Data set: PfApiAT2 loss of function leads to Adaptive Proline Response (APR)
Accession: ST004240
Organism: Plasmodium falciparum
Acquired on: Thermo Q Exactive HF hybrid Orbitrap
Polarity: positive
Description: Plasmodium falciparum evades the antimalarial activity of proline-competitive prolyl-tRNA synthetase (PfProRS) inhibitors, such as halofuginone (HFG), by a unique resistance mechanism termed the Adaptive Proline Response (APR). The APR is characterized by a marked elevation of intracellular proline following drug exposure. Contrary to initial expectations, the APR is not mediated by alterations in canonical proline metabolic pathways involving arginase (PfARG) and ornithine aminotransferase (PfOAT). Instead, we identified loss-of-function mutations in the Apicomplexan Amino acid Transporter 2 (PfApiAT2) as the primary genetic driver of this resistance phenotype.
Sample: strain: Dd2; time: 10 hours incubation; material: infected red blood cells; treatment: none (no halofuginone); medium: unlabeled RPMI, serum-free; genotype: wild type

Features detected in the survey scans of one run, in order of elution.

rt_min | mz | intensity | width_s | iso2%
7.70 | 332.810 | 2.7e5 | 2 | -
7.70 | 229.980 | 2.4e5 | 6 | -
7.71 | 258.899 | 1.5e6 | 10 | -
7.71 | 104.107 | 8.2e5 | 2 | -
7.71 | 280.839 | 7.4e5 | 8 | -
7.71 | 176.894 | 6.7e5 | 8 | -
7.71 | 260.897 | 2.4e5 | 5 | -
7.72 | 364.800 | 6.0e5 | 7 | -
7.72 | 426.821 | 4.1e5 | 7 | -
7.72 | 510.783 | 3.5e5 | 6 | -
7.72 | 448.761 | 3.1e5 | 6 | -
7.72 | 342.860 | 2.7e5 | 8 | -
7.72 | 313.941 | 2.7e5 | 6 | -
7.73 | 334.160 | 2.4e5 | 5 | -
7.73 | 214.850 | 1.9e6 | 6 | -
7.73 | 298.811 | 2.9e5 | 5 | -
7.74 | 358.834 | 1.1e6 | 5 | -
7.74 | 296.813 | 1.0e6 | 5 | -
7.74 | 544.729 | 9.1e5 | 4 | -
7.74 | 102.055 | 8.3e5 | 5 | -
7.74 | 460.768 | 7.5e5 | 4 | 23
7.74 | 610.717 | 3.9e5 | 5 | -
7.74 | 382.772 | 3.7e5 | 5 | -
7.74 | 376.806 | 3.4e5 | 4 | -
7.74 | 464.735 | 3.4e5 | 4 | -
7.74 | 413.876 | 3.3e5 | 4 | 42
7.74 | 210.882 | 3.2e5 | 4 | -
7.74 | 331.913 | 3.0e5 | 4 | -
7.74 | 581.799 | 2.9e5 | 3 | -
7.74 | 131.053 | 2.4e5 | 5 | -
7.74 | 252.045 | 2.0e6 | 6 | 11
7.74 | 84.044 | 6.9e5 | 2 | -
7.74 | 548.697 | 2.4e5 | 4 | -
7.74 | 201.089 | 3.9e5 | 15 | -
7.75 | 458.769 | 1.8e6 | 4 | -
7.75 | 207.998 | 1.5e6 | 5 | 9
7.75 | 329.915 | 1.2e6 | 4 | -
7.75 | 104.107 | 1.2e6 | 2 | -
7.75 | 526.757 | 9.6e5 | 5 | -
7.75 | 374.808 | 8.9e5 | 4 | -
7.75 | 112.896 | 7.1e5 | 4 | -
7.75 | 429.850 | 5.7e5 | 3 | 35
7.75 | 528.755 | 4.7e5 | 5 | -
7.75 | 192.910 | 4.2e5 | 8 | -
7.75 | 513.812 | 4.0e5 | 3 | 50
7.75 | 597.773 | 4.0e5 | 3 | 61
7.75 | 126.921 | 3.9e5 | 4 | -
7.75 | 497.838 | 3.8e5 | 4 | -
7.75 | 626.691 | 3.0e5 | 3 | -
7.75 | 359.904 | 2.4e5 | 4 | -
7.75 | 542.731 | 1.6e6 | 4 | -
7.75 | 245.954 | 1.4e6 | 4 | 15
7.75 | 442.795 | 1.1e6 | 5 | 37
7.75 | 380.774 | 8.8e5 | 5 | -
7.75 | 524.371 | 5.6e5 | 4 | -
7.75 | 294.843 | 5.2e5 | 4 | -
7.75 | 360.832 | 2.9e5 | 6 | -
7.75 | 397.860 | 2.8e5 | 4 | -
7.76 | 562.326 | 1.2e6 | 4 | 7
7.76 | 104.107 | 1.1e6 | 5 | -
7.77 | 195.977 | 1.0e6 | 4 | -
7.77 | 538.246 | 2.1e5 | 4 | -
7.79 | 180.003 | 2.6e5 | 4 | -
7.80 | 120.066 | 7.9e5 | 4 | -
7.80 | 215.139 | 2.4e6 | 3 | -
7.81 | 186.213 | 2.9e5 | 3 | -
7.81 | 106.050 | 8.6e5 | 2 | -
7.81 | 504.285 | 6.8e5 | 3 | -
7.81 | 466.329 | 3.9e5 | 3 | -
7.81 | 264.865 | 2.6e5 | 6 | -
7.82 | 181.962 | 1.1e6 | 4 | 14
7.82 | 165.988 | 4.3e5 | 4 | -
7.83 | 106.050 | 8.6e5 | 2 | -
7.83 | 124.087 | 5.2e5 | 1 | -
7.84 | 242.925 | 5.6e5 | 9 | -
7.85 | 102.128 | 1.3e6 | 3 | -
7.85 | 180.904 | 9.2e5 | 10 | -
7.85 | 212.842 | 3.0e5 | 4 | -
7.85 | 235.092 | 2.5e5 | 3 | -
7.85 | 150.112 | 1.8e6 | 4 | -
7.85 | 188.068 | 7.0e5 | 4 | -
7.86 | 118.086 | 4.3e5 | 4 | -
7.86 | 186.213 | 3.4e5 | 4 | -
7.86 | 548.348 | 5.7e5 | 4 | 7
7.86 | 181.026 | 4.0e5 | 3 | -
7.86 | 72.081 | 3.0e5 | 1 | -
7.86 | 293.053 | 2.8e5 | 4 | -
7.86 | 164.128 | 6.8e5 | 6 | -
7.86 | 124.087 | 6.8e5 | 3 | -
7.86 | 510.392 | 5.2e5 | 3 | -
7.86 | 83.060 | 5.1e5 | 2 | -
7.86 | 196.868 | 4.4e5 | 5 | -
7.86 | 172.094 | 3.1e5 | 4 | -
7.86 | 174.886 | 2.3e5 | 5 | -
7.86 | 215.089 | 2.2e5 | 8 | -
7.87 | 144.982 | 1.4e6 | 9 | -
7.87 | 180.894 | 3.7e5 | 8 | -
7.87 | 214.100 | 3.6e5 | 24 | -
7.87 | 146.980 | 6.5e5 | 11 | -
7.88 | 534.296 | 1.1e6 | 4 | -
7.88 | 175.108 | 1.0e6 | 3 | -
7.88 | 496.340 | 8.1e5 | 3 | -
7.88 | 118.065 | 6.5e5 | 2 | -
7.88 | 72.081 | 3.7e5 | 1 | -
7.89 | 102.128 | 1.3e6 | 2 | -
7.89 | 90.977 | 5.1e5 | 8 | -
7.89 | 246.170 | 4.1e5 | 4 | -
7.89 | 142.938 | 2.3e5 | 8 | -
7.90 | 186.213 | 3.9e5 | 8 | -
7.90 | 186.214 | 3.8e5 | 2 | -
7.90 | 102.128 | 1.3e6 | 4 | -
7.91 | 200.085 | 8.7e5 | 4 | -
7.91 | 75.100 | 6.1e5 | 9 | -
7.91 | 186.230 | 4.2e5 | 13 | -
7.91 | 222.046 | 2.2e5 | 3 | -
7.91 | 142.948 | 8.3e5 | 12 | -
7.91 | 184.090 | 5.8e5 | 4 | -
7.91 | 508.376 | 4.2e5 | 4 | -
7.91 | 518.301 | 3.0e5 | 4 | -
7.91 | 187.218 | 2.2e5 | 14 | -
7.92 | 261.182 | 2.6e5 | 10 | -
7.92 | 124.087 | 6.8e5 | 2 | -
7.92 | 386.026 | 6.1e5 | 6 | -
7.92 | 83.060 | 6.0e5 | 3 | -
7.92 | 546.332 | 5.3e5 | 4 | 7
7.92 | 214.081 | 2.8e5 | 17 | -
7.92 | 480.344 | 2.2e5 | 5 | -
7.93 | 370.052 | 9.6e5 | 7 | -
7.93 | 408.008 | 2.5e5 | 6 | -
7.93 | 288.289 | 2.4e5 | 16 | -
7.93 | 118.086 | 5.7e5 | 10 | -
7.93 | 120.102 | 5.1e5 | 4 | -
7.94 | 392.033 | 2.3e5 | 6 | -
7.94 | 534.332 | 2.4e5 | 4 | -
7.94 | 90.977 | 4.6e5 | 6 | -
7.94 | 164.930 | 3.7e5 | 11 | -
7.95 | 349.074 | 5.6e5 | 7 | -
7.95 | 131.162 | 4.7e5 | 16 | -
7.95 | 84.911 | 3.0e5 | 2 | -
7.95 | 134.019 | 2.8e5 | 3 | -
7.95 | 90.055 | 1.2e6 | 4 | -
7.96 | 124.087 | 7.2e5 | 3 | -
7.96 | 83.060 | 4.9e5 | 5 | -
7.96 | 186.230 | 3.8e5 | 5 | -
7.97 | 182.985 | 3.0e5 | 5 | -
7.97 | 226.951 | 2.2e5 | 12 | -
7.98 | 374.036 | 2.2e5 | 3 | -
7.98 | 102.128 | 1.2e6 | 6 | -
7.98 | 90.091 | 1.0e6 | 2 | -
7.98 | 156.042 | 2.2e5 | 6 | -
7.99 | 72.081 | 2.4e5 | 8 | -
7.99 | 195.080 | 3.0e5 | 3 | -
7.99 | 520.316 | 1.7e6 | 3 | 10
7.99 | 482.360 | 1.2e6 | 4 | 4
7.99 | 346.046 | 1.1e6 | 4 | 13
7.99 | 504.342 | 5.8e5 | 3 | -
7.99 | 352.054 | 5.4e5 | 4 | -
7.99 | 378.132 | 4.3e5 | 3 | -
7.99 | 368.028 | 4.0e5 | 3 | -
7.99 | 186.215 | 2.9e5 | 3 | -
7.99 | 466.329 | 2.3e5 | 3 | -
8.00 | 380.148 | 2.7e5 | 5 | -
8.00 | 90.091 | 1.4e6 | 1 | -
8.01 | 301.041 | 6.2e5 | 4 | -
8.01 | 575.098 | 5.1e5 | 2 | 21
8.01 | 179.048 | 4.9e5 | 3 | -
8.01 | 327.129 | 4.2e5 | 3 | -
8.01 | 147.076 | 4.1e5 | 6 | -
8.02 | 320.135 | 2.9e5 | 2 | -
8.02 | 186.231 | 2.8e5 | 1 | -
8.03 | 559.123 | 6.6e5 | 3 | -
8.03 | 537.142 | 1.7e6 | 6 | 14
8.03 | 300.150 | 5.1e5 | 2 | -
8.03 | 351.056 | 3.0e5 | 3 | -
8.03 | 323.009 | 2.3e5 | 3 | -
8.03 | 374.155 | 6.7e5 | 2 | -
8.03 | 553.116 | 3.5e5 | 4 | -
8.04 | 90.091 | 5.9e5 | 1 | -
8.04 | 546.189 | 4.6e5 | 4 | -
8.04 | 568.171 | 2.7e5 | 4 | -
8.04 | 285.065 | 2.4e5 | 4 | -
8.04 | 86.060 | 2.3e5 | 6 | -
8.04 | 284.073 | 4.4e5 | 7 | -
8.04 | 99.091 | 3.9e5 | 2 | -
8.05 | 370.163 | 1.1e6 | 3 | -
8.05 | 781.247 | 5.4e5 | 5 | -
8.05 | 264.087 | 3.4e5 | 6 | -
8.05 | 197.173 | 2.3e5 | 35 | -
8.05 | 263.092 | 6.5e5 | 5 | -
8.05 | 149.023 | 3.3e5 | 36 | -
8.05 | 612.253 | 2.6e5 | 2 | -
8.06 | 215.089 | 3.1e5 | 10 | -
8.06 | 468.344 | 3.0e5 | 4 | -
8.06 | 279.098 | 2.7e5 | 5 | -
8.06 | 177.087 | 5.8e5 | 3 | -
8.06 | 152.036 | 3.2e5 | 2 | -
8.06 | 249.184 | 2.2e5 | 21 | -
8.07 | 753.257 | 1.5e6 | 3 | 25
8.07 | 284.163 | 1.3e6 | 8 | -
8.07 | 775.239 | 1.0e6 | 4 | 25
